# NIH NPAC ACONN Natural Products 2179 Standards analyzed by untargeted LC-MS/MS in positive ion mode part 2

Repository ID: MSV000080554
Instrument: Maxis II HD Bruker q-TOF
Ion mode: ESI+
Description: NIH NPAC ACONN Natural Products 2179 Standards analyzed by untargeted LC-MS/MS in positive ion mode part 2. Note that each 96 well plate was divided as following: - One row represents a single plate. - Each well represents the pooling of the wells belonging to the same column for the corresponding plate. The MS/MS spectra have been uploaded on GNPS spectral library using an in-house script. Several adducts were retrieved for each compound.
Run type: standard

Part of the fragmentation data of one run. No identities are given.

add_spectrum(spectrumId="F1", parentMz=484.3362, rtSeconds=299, peak_mz=np.array([466.3314, 217.1579, 189.1620, 484.3399, 234.1864, 199.1476, 467.3318, 133.1011, 205.1577, 119.0851]), I=np.array([100, 45, 34, 27, 26, 19, 15, 12, 12, 10]))

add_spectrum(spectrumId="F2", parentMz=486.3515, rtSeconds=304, peak_mz=np.array([189.1642, 450.3383, 147.1161, 235.1713, 467.3320, 486.3585, 234.1883, 133.0994, 119.0851, 218.1635]), I=np.array([100, 80, 47, 41, 40, 30, 27, 23, 22, 20]))

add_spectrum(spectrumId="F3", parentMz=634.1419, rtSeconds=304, peak_mz=np.array([227.0367, 375.0890, 359.0712, 76.9985, 71.0864, 439.4091, 376.1048, 169.9427, 228.0545, 450.1411]), I=np.array([100, 96, 82, 78, 77, 77, 66, 65, 61, 60]))

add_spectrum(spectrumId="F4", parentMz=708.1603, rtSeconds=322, peak_mz=np.array([227.0386, 362.0215, 301.0678, 343.0130, 356.0760, 75.0449, 360.0316, 73.0465, 289.0219, 358.0898]), I=np.array([100, 99, 93, 80, 75, 72, 70, 68, 68, 61]))

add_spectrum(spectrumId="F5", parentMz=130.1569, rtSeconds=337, peak_mz=np.array([130.1591, 115.9633, 116.9704, 118.9695]), I=np.array([100, 18, 10, 10]))

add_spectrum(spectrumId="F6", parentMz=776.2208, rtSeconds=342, peak_mz=np.array([299.0621, 225.0435, 355.0698, 285.0112, 371.0996, 359.0284, 223.0640, 91.0574, 167.0562, 429.0931]), I=np.array([100, 84, 68, 60, 50, 42, 38, 29, 27, 24]))

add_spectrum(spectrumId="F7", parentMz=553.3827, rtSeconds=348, peak_mz=np.array([313.1815, 314.1862, 263.2004]), I=np.array([100, 9, 6]))

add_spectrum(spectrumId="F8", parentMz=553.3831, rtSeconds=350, peak_mz=np.array([313.1815, 314.1879, 263.1980]), I=np.array([100, 11, 6]))

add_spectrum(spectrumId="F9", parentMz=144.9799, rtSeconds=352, peak_mz=np.array([121.9668, 131.9606, 98.9522, 121.9446, 128.0497, 123.9648, 126.9808]), I=np.array([100, 24, 12, 7, 5, 4, 3]))

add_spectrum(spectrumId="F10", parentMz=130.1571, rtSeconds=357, peak_mz=np.array([130.1591, 79.0189, 78.0123]), I=np.array([100, 12, 10]))

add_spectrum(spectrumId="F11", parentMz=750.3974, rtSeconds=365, peak_mz=np.array([709.3818, 710.3859, 711.3821, 693.3513, 694.3519, 695.3540, 331.1436, 387.2057, 712.3769, 333.0657]), I=np.array([100, 34, 29, 14, 6, 6, 4, 4, 4, 3]))

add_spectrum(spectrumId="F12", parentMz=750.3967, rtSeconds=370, peak_mz=np.array([709.3842, 710.3859, 711.3852, 693.3544, 695.3530, 694.3491, 333.0716, 147.1157, 331.1459, 712.3784]), I=np.array([100, 36, 32, 14, 6, 5, 5, 4, 4, 4]))

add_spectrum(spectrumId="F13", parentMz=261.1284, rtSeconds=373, peak_mz=np.array([261.1286, 170.9958, 251.9099, 152.9799, 133.0650, 219.0970, 194.0087, 245.1447, 145.1006, 91.0546]), I=np.array([100, 17, 9, 8, 8, 6, 6, 5, 5, 5]))

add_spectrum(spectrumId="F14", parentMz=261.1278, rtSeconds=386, peak_mz=np.array([170.9970, 189.0024, 79.0213, 228.8868, 154.9494, 220.1792, 133.0986, 194.0107, 146.0723, 152.9870]), I=np.array([100, 48, 37, 36, 36, 34, 29, 28, 27, 24]))

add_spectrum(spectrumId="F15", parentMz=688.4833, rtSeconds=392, peak_mz=np.array([670.4871, 205.1593, 217.1594, 189.1641, 466.3316, 448.3224, 671.4836, 199.1486, 187.1492, 133.1011]), I=np.array([100, 85, 78, 71, 48, 36, 33, 29, 26, 18]))

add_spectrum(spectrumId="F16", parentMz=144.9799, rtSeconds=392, peak_mz=np.array([121.9669, 131.9613, 98.9525, 121.9429, 131.9368, 123.9637, 103.9563, 122.9613]), I=np.array([100, 88, 24, 20, 17, 8, 8, 7]))

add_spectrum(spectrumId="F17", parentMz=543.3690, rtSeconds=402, peak_mz=np.array([180.9465, 182.9418, 152.9506, 329.1119, 509.1548, 459.2802, 220.9782, 218.9961, 162.9410, 208.9768]), I=np.array([100, 35, 30, 24, 22, 21, 20, 20, 18, 18]))

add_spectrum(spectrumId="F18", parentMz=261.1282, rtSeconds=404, peak_mz=np.array([261.1319, 161.0977, 189.0934, 79.0257, 194.0113, 210.8878, 132.8810, 214.9856, 144.0874, 162.9425]), I=np.array([100, 17, 7, 7, 6, 5, 5, 5, 5, 5]))

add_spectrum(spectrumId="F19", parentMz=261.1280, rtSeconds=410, peak_mz=np.array([261.1312, 156.0531, 170.9979, 180.9897, 123.0422, 132.0525, 92.9840, 153.9694, 220.1494, 187.0802]), I=np.array([100, 6, 6, 5, 5, 4, 4, 4, 3, 3]))

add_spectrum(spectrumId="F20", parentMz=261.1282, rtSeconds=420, peak_mz=np.array([261.1290, 170.9964, 194.0104, 152.9863, 128.0598, 146.0637, 161.1012, 156.9478, 189.0868, 189.0013]), I=np.array([100, 15, 9, 7, 6, 5, 5, 5, 5, 4]))

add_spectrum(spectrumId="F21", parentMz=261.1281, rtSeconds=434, peak_mz=np.array([261.1308, 154.9436, 132.0583, 170.9731, 92.9510, 218.1492, 107.0724, 246.0750, 195.0179, 189.0068]), I=np.array([100, 11, 7, 7, 6, 5, 5, 5, 4, 4]))

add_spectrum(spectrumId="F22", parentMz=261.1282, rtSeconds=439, peak_mz=np.array([261.1317, 228.8949, 164.1086, 180.7984, 90.9812, 189.0052, 170.9909, 199.0587, 79.0515, 156.9616]), I=np.array([100, 6, 6, 5, 5, 4, 4, 4, 3, 3]))

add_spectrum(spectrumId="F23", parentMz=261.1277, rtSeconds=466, peak_mz=np.array([261.1314, 133.0638, 143.0861, 105.0712, 133.0957, 220.1396, 73.9254, 128.0627, 129.0644, 146.0545]), I=np.array([100, 18, 6, 5, 4, 4, 3, 3, 3, 3]))

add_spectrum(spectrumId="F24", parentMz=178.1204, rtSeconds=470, peak_mz=np.array([91.0547, 119.0497, 134.9586, 90.9480, 79.0169, 152.9640, 102.8660, 119.9356, 72.9281, 158.9424]), I=np.array([100, 20, 18, 16, 11, 10, 8, 6, 5, 5]))

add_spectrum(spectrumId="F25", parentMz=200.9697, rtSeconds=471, peak_mz=np.array([132.9593, 155.9757, 114.9482, 96.9370, 149.9841, 85.9415, 137.9643, 131.9727, 177.9802, 177.9529]), I=np.array([100, 75, 48, 35, 32, 26, 23, 19, 17, 16]))

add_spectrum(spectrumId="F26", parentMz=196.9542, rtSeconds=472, peak_mz=np.array([134.9573, 152.9662, 150.9524, 86.9428, 90.9193, 119.9338, 138.9480, 140.9244, 136.9272, 94.9390]), I=np.array([100, 51, 33, 29, 25, 20, 20, 19, 19, 18]))

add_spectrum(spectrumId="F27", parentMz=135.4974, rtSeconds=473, peak_mz=np.array([86.9926, 90.9500, 95.0063, 95.9971, 77.9876, 72.9369, 71.9281, 86.0055, 118.9242, 125.0111]), I=np.array([100, 89, 81, 63, 46, 38, 38, 31, 24, 18]))

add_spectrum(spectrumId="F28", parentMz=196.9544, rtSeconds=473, peak_mz=np.array([134.9552, 103.9522, 79.0223, 150.9530, 173.9858, 100.9413, 108.9603, 119.9346, 102.9398, 92.9493]), I=np.array([100, 33, 28, 27, 20, 18, 16, 15, 15, 12]))

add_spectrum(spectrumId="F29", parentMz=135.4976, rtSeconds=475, peak_mz=np.array([95.0097, 90.9482, 86.9922, 104.0155, 72.9382, 86.0048, 108.9581, 95.9981, 118.9497, 77.9826]), I=np.array([100, 86, 76, 59, 49, 44, 37, 28, 20, 19]))

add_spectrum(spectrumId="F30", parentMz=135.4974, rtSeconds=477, peak_mz=np.array([95.9981, 95.0093, 72.9369, 104.0131, 90.9463, 86.0024, 86.9923, 80.0112, 116.9107, 97.0070]), I=np.array([100, 97, 57, 54, 35, 34, 31, 19, 16, 15]))
